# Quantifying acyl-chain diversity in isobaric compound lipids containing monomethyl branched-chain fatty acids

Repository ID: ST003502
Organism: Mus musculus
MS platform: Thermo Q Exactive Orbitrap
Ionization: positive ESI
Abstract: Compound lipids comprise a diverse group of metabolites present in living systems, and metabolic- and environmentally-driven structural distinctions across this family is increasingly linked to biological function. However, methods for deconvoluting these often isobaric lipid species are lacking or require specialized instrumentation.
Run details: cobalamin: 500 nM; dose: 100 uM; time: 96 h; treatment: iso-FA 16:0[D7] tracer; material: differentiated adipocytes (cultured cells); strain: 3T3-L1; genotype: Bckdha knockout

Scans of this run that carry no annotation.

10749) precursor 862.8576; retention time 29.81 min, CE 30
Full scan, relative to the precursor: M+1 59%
92.008 <17>
102.127 <10>
241.241 <8>
283.262 <74>
300.229 <9>
305.210 <11>
311.294 <100>
340.357 <10>
459.138 <9>
517.655 <10>
578.584 <28>
860.793 <11>
862.847 <24>

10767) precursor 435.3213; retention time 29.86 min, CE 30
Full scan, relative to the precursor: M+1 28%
243.028 <90>
265.985 <100>
288.257 <89>
304.800 <84>
403.061 <96>

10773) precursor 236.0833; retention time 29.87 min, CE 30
77.986 <4>
92.009 <6>
236.082 <100>

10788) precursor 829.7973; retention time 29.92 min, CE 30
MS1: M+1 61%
100.084 <43>
111.890 <44>
158.862 <56>
366.759 <58>
471.280 <73>
482.411 <57>
549.479 <100>
556.533 <71>
558.537 <63>

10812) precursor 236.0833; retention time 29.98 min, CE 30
53.908 <3>
154.384 <4>
236.082 <100>

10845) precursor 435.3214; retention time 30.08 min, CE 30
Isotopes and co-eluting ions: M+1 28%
52.185 <16>
78.640 <19>
85.896 <20>
92.010 <100>
95.693 <20>
126.966 <19>
191.321 <23>
193.393 <20>

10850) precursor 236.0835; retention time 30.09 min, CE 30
50.971 <4>
58.054 <3>
147.161 <6>
159.852 <5>
174.108 <5>
178.970 <5>
236.083 <100>

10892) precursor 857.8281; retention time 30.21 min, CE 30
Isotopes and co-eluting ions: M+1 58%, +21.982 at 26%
62.944 <35>
92.007 <68>
92.013 <51>
231.271 <41>
328.885 <41>
338.037 <41>
411.301 <43>
483.919 <45>
558.548 <72>
577.516 <100>
584.556 <65>
797.243 <45>

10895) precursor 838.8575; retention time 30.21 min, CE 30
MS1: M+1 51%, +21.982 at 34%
59.000 <69>
77.022 <88>
129.876 <89>
173.205 <86>
236.280 <85>
341.800 <93>
380.167 <100>

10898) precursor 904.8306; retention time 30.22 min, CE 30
83.015 <63>
92.008 <83>
173.985 <82>
264.317 <76>
323.680 <78>
651.432 <100>
833.615 <98>

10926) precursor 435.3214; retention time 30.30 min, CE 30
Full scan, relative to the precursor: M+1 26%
60.068 <37>
71.955 <35>
92.007 <100>
92.012 <73>
202.163 <47>
260.816 <49>
282.712 <40>
396.920 <44>

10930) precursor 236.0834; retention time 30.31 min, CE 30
57.985 <4>
143.982 <4>
154.155 <5>
236.082 <100>

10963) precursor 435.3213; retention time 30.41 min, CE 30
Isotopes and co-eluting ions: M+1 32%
67.996 <33>
92.011 <100>
103.998 <47>
215.825 <38>

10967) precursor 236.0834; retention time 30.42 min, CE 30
57.260 <4>
59.102 <4>
69.438 <5>
77.539 <4>
92.012 <13>
120.850 <4>
219.594 <5>
236.082 <100>

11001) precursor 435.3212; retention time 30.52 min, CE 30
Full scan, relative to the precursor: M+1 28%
55.334 <29>
76.598 <27>
85.263 <28>
90.483 <33>
91.276 <31>
91.988 <29>
92.011 <100>
94.240 <29>
115.809 <32>
134.299 <38>
211.863 <30>

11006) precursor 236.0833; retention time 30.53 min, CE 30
63.107 <4>
65.965 <3>
67.365 <4>
69.844 <5>
183.131 <5>
219.699 <4>
236.082 <100>

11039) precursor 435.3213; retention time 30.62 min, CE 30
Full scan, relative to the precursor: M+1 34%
83.118 <77>
262.105 <100>
323.257 <92>
406.799 <93>

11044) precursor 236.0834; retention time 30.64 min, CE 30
57.050 <4>
60.092 <4>
62.068 <4>
92.006 <8>
92.011 <13>
103.058 <5>
236.082 <100>

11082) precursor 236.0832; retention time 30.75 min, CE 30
72.879 <5>
174.090 <5>
232.820 <5>
236.082 <100>

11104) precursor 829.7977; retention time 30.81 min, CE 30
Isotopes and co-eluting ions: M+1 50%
62.987 <27>
126.168 <34>
145.156 <32>
235.199 <38>
483.446 <38>
549.483 <83>
556.531 <61>
558.542 <100>

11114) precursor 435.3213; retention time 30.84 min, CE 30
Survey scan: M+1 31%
57.979 <24>
92.008 <100>
108.873 <33>
243.226 <27>
354.932 <34>
364.052 <37>
411.918 <29>

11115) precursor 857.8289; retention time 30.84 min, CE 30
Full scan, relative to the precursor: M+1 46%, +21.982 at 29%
82.970 <25>
92.010 <100>
95.085 <41>
214.184 <29>
303.899 <28>

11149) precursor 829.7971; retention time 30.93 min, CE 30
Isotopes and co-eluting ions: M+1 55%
92.009 <36>
102.984 <37>
143.856 <34>
175.919 <34>
236.205 <34>
483.827 <36>
549.487 <92>
556.530 <100>
557.086 <33>
558.547 <73>
687.167 <38>
695.215 <37>

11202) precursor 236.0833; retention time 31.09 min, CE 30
59.872 <4>
73.428 <4>
92.009 <6>
187.080 <5>
236.083 <100>

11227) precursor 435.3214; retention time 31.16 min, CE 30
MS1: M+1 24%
78.014 <87>
80.106 <92>
107.976 <88>
132.871 <100>
140.989 <96>

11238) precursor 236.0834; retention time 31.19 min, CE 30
82.971 <5>
95.131 <4>
163.024 <6>
203.834 <5>
236.082 <100>

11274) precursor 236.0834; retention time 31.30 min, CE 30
52.191 <4>
59.009 <4>
60.186 <4>
60.248 <4>
63.830 <4>
65.558 <4>
77.598 <4>
84.008 <4>
91.380 <4>
164.287 <4>
174.238 <4>
236.082 <100>

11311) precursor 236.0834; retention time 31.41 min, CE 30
58.052 <4>
92.009 <5>
156.802 <4>
236.082 <100>

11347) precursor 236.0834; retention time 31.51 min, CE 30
53.495 <3>
75.540 <4>
75.706 <4>
92.012 <10>
123.554 <4>
124.534 <4>
127.760 <4>
135.396 <4>
163.129 <4>
173.692 <4>
236.082 <100>

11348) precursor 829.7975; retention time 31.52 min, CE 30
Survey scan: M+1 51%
92.007 <94>
92.013 <100>
202.779 <49>
395.446 <47>
444.868 <47>
558.543 <91>

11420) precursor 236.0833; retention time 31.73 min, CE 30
58.938 <3>
74.890 <3>
97.938 <3>
103.915 <4>
150.841 <4>
236.083 <100>

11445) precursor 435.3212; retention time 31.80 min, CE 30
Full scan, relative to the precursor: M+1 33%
52.070 <33>
53.826 <33>
55.344 <36>
59.652 <33>
66.315 <42>
71.085 <51>
88.817 <40>
92.012 <100>
170.483 <41>
211.549 <47>
246.694 <43>

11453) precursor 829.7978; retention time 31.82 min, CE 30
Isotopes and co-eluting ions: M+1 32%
61.992 <82>
68.126 <80>
68.243 <70>
72.855 <92>
73.445 <86>
126.525 <84>
331.610 <100>
533.040 <98>

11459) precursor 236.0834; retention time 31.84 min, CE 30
100.096 <4>
129.938 <4>
194.057 <4>
194.076 <4>
236.083 <100>

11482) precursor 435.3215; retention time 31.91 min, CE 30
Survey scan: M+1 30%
63.045 <66>
71.085 <93>
92.010 <93>
107.916 <76>
173.898 <75>
212.779 <83>
234.142 <85>
353.352 <78>
378.920 <100>

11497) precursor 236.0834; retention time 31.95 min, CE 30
58.379 <3>
60.407 <4>
61.776 <4>
70.172 <4>
71.610 <3>
76.433 <3>
85.247 <4>
114.643 <4>
213.746 <5>
236.082 <100>
